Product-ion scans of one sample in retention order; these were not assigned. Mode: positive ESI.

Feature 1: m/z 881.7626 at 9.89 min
881.770[1000]
814.560[59]
627.524[77]
626.489[89]
625.521[138]
600.504[51]
599.479[160]
590.943[58]
578.515[90]
577.511[72]
338.966[54]
265.257[57]
153.101[52]

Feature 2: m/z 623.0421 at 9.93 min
558.006[313]
540.010[1000]
539.935[190]
539.903[230]
477.982[523]
475.973[197]
455.991[621]
415.965[164]
415.918[155]
413.968[241]
393.970[843]
352.933[164]
341.372[175]
340.350[254]
333.957[354]
331.978[208]
331.952[282]
267.136[149]
265.902[153]
247.926[260]
236.152[149]
226.956[285]

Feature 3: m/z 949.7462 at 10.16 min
883.773[243]
882.750[583]
882.647[52]
881.752[1000]
627.536[46]
625.501[81]
604.546[42]
603.547[39]
603.306[41]
599.487[172]
578.521[72]
577.521[97]
577.454[71]
575.490[40]
389.308[41]
216.928[46]

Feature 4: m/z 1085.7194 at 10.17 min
882.758[93]
881.745[149]
405.076[49]
379.910[51]
227.962[77]
226.952[1000]
158.965[601]

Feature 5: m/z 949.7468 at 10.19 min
884.775[62]
883.760[302]
883.675[60]
883.504[41]
882.763[573]
882.632[141]
881.751[1000]
881.596[89]
881.562[71]
881.509[57]
627.491[78]
625.490[46]
604.524[49]
600.514[67]
599.509[89]
599.473[75]
598.470[54]
597.488[55]
578.509[87]
577.502[125]
270.971[56]
226.951[63]

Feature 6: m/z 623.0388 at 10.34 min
623.034[828]
583.483[148]
558.022[557]
557.968[162]
540.009[1000]
477.997[308]
475.995[194]
415.961[144]
413.996[192]
393.962[322]
367.025[156]
332.971[200]
331.951[178]
307.908[140]
290.926[178]
287.938[154]
226.950[174]
216.922[338]
181.951[144]
158.967[225]
125.997[204]
123.996[142]

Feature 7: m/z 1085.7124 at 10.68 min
882.783[67]
882.739[42]
881.760[167]
507.781[42]
336.912[60]
227.963[55]
226.953[1000]
158.968[565]

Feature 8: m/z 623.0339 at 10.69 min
623.043[621]
619.408[140]
558.007[188]
540.001[1000]
493.982[164]
477.982[415]
476.004[283]
475.973[273]
457.979[373]
455.978[281]
413.981[439]
413.937[208]
391.986[148]
311.299[321]
289.962[202]
287.906[154]
283.013[156]
268.986[289]
226.949[405]
216.918[413]

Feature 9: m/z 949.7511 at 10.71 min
884.785[103]
884.337[69]
883.747[159]
882.767[546]
882.672[94]
882.536[69]
881.761[1000]
630.325[49]
625.500[122]
603.527[88]
599.503[70]
597.493[49]
579.538[66]
577.518[168]
575.504[96]
474.870[50]
472.875[53]
411.178[53]
226.945[75]
97.107[53]

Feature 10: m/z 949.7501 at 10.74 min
884.782[107]
884.636[54]
883.760[150]
883.646[55]
882.751[647]
882.626[97]
882.577[74]
881.767[1000]
881.657[131]
881.594[71]
881.518[58]
881.444[52]
627.512[55]
626.409[53]
626.377[61]
625.526[98]
603.524[55]
599.500[85]
595.008[54]
577.520[107]
243.951[55]
226.959[59]

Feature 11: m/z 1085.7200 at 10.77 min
881.760[118]
251.119[45]
228.956[48]
227.955[78]
226.955[1000]
226.904[58]
158.968[523]
158.910[52]
106.969[47]

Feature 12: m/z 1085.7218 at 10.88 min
882.744[74]
881.762[140]
498.912[57]
474.938[51]
226.953[1000]
159.978[61]
158.968[671]

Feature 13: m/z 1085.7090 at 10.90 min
881.757[109]
814.604[45]
336.933[56]
226.953[1000]
226.901[72]
158.969[587]
153.872[54]

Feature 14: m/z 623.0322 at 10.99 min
623.037[857]
621.392[211]
621.165[205]
558.013[393]
541.028[196]
540.010[1000]
477.990[349]
476.000[299]
455.986[484]
393.965[282]
372.944[208]
349.971[282]
333.943[229]
331.951[235]
292.925[246]
287.954[276]
216.930[334]
216.898[196]
162.055[226]

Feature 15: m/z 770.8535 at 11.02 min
362.906[95]
294.950[62]
294.925[80]
227.954[53]
226.953[1000]
226.915[101]
158.973[181]

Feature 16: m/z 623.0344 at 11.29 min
623.039[1000]
602.020[248]
558.007[245]
540.010[618]
477.981[278]
475.985[275]
455.992[268]
415.975[225]
413.955[205]
393.960[343]
393.908[245]
331.961[390]
331.930[208]
280.998[242]
269.945[193]
247.933[235]
226.953[228]
216.920[180]
185.943[190]
158.968[270]
125.999[190]
123.042[193]

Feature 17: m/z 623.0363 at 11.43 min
623.041[1000]
621.432[231]
558.010[486]
540.001[761]
477.984[483]
475.989[475]
455.978[311]
415.973[289]
413.991[347]
393.978[256]
340.327[192]
294.916[261]
281.001[211]
270.966[267]
235.971[211]
213.006[200]
158.963[186]
125.992[200]

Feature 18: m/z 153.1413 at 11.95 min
153.142[1000]
125.106[93]
111.098[103]
98.084[107]
96.087[64]

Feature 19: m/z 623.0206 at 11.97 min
623.021[1000]
540.014[745]
539.926[268]
475.969[500]
455.968[350]
415.976[222]
393.984[409]
393.948[245]
341.337[222]
340.357[268]
331.961[229]
280.993[611]
235.103[222]
226.956[794]
147.987[248]

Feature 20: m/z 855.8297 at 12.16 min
854.175[53]
651.863[56]
599.504[79]
583.877[53]
578.524[58]
516.882[64]
448.940[89]
447.909[203]
404.890[64]
379.921[104]
378.910[101]
362.920[218]
311.932[80]
310.929[111]
294.937[55]
243.944[131]
226.953[1000]
216.923[61]
200.948[63]
200.916[64]
174.957[61]
158.967[217]

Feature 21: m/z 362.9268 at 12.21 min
276.874[55]
238.171[65]
226.956[364]
158.968[1000]
158.940[136]

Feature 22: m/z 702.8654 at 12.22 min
430.908[64]
362.927[125]
294.936[32]
227.958[47]
226.953[1000]
158.967[184]

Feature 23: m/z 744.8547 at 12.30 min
582.864[45]
498.858[34]
430.923[41]
404.913[62]
362.925[42]
337.919[34]
336.923[350]
282.278[43]
268.937[64]
254.909[44]
236.901[35]
226.948[249]
216.918[37]
200.954[1000]
184.078[186]
109.036[49]
104.116[35]

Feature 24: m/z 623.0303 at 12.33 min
623.030[1000]
559.020[73]
558.028[223]
557.951[72]
540.998[139]
540.001[881]
478.987[72]
477.983[432]
477.007[86]
475.991[241]
455.982[135]
416.958[90]
415.977[190]
413.973[220]
393.968[211]
353.947[81]
351.960[74]
349.967[89]
331.955[165]
289.941[137]
285.951[83]
280.890[75]

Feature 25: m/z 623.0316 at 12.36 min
623.031[905]
559.013[70]
558.018[252]
541.021[95]
540.007[1000]
494.015[62]
478.995[52]
477.989[340]
475.994[210]
457.973[64]
455.990[153]
415.970[125]
413.975[125]
413.931[52]
395.965[77]
393.973[126]
351.958[55]
331.955[119]
309.950[94]
292.927[71]
291.939[73]
269.940[78]

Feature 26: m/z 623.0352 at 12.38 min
623.032[1000]
559.023[79]
558.023[342]
541.009[137]
540.006[961]
539.898[74]
478.992[75]
477.984[348]
475.995[264]
475.942[78]
457.990[103]
455.988[232]
415.967[166]
413.986[135]
393.972[289]
353.960[75]
351.957[175]
333.948[83]
331.955[165]
290.934[77]
289.945[80]
287.955[63]

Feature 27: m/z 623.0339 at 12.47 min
623.031[889]
558.014[304]
541.010[139]
540.008[1000]
478.995[65]
477.988[384]
475.992[275]
457.985[126]
455.985[205]
415.975[141]
413.977[158]
395.967[70]
393.970[225]
373.967[70]
351.960[92]
333.949[55]
331.957[117]
329.958[49]
291.942[48]
289.945[82]
287.947[52]
269.942[49]

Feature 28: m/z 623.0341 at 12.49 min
623.033[971]
558.019[311]
541.006[140]
540.008[1000]
478.981[53]
477.989[476]
475.991[182]
457.985[89]
455.985[211]
415.969[147]
413.977[156]
395.969[54]
393.969[228]
353.959[55]
351.960[78]
331.954[151]
311.946[82]
292.917[45]
291.943[45]
289.943[61]
287.951[53]
125.996[61]

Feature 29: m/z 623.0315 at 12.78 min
623.032[846]
558.018[336]
541.008[114]
540.006[1000]
478.982[54]
477.989[365]
475.995[285]
457.981[75]
455.986[198]
415.973[164]
413.974[147]
393.969[230]
373.968[39]
353.960[44]
351.960[100]
349.966[41]
331.952[116]
291.939[45]
289.946[64]
287.949[41]
247.939[40]
125.997[46]

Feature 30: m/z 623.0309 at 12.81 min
623.031[943]
558.018[357]
541.008[116]
540.007[1000]
478.992[53]
477.986[374]
475.995[219]
457.987[63]
455.989[245]
415.971[150]
413.979[154]
395.967[59]
393.967[237]
373.968[62]
353.954[61]
351.958[115]
333.946[54]
331.954[119]
329.957[55]
291.940[52]
290.932[58]
289.945[76]

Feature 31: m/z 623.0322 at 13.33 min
623.032[937]
558.017[345]
541.010[124]
540.007[1000]
477.990[454]
475.993[221]
457.982[65]
455.985[224]
415.974[167]
413.976[129]
395.970[52]
393.971[206]
373.964[44]
351.958[83]
333.947[46]
331.954[115]
329.958[45]
291.941[42]
290.928[48]
289.943[77]
287.950[45]
269.937[55]

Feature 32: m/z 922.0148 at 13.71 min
922.016[1000]
790.020[64]
644.005[110]
622.031[50]
301.139[112]
301.111[66]
129.054[67]

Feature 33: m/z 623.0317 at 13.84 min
623.034[816]
558.018[315]
541.007[93]
540.007[1000]
478.984[63]
477.989[378]
475.995[232]
457.989[59]
455.988[197]
415.974[159]
413.978[154]
395.971[44]
393.971[225]
373.967[49]
353.959[59]
351.959[93]
331.953[123]
329.956[41]
291.940[44]
290.929[54]
289.945[64]
269.937[54]

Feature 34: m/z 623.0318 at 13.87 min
623.032[920]
559.015[48]
558.018[336]
541.008[118]
540.005[1000]
478.989[67]
477.988[397]
475.994[285]
457.982[78]
455.986[213]
415.973[155]
413.976[174]
393.970[273]
353.956[61]
351.961[99]
333.948[44]
331.954[117]
291.940[55]
290.931[44]
289.944[90]
287.951[54]
269.937[47]

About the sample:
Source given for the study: animalia
MS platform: maXis
Preparation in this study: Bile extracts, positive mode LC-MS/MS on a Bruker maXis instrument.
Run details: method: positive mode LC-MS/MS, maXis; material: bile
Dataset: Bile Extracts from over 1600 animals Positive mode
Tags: Bile Acids, Animals, Bile Salts
MassIVE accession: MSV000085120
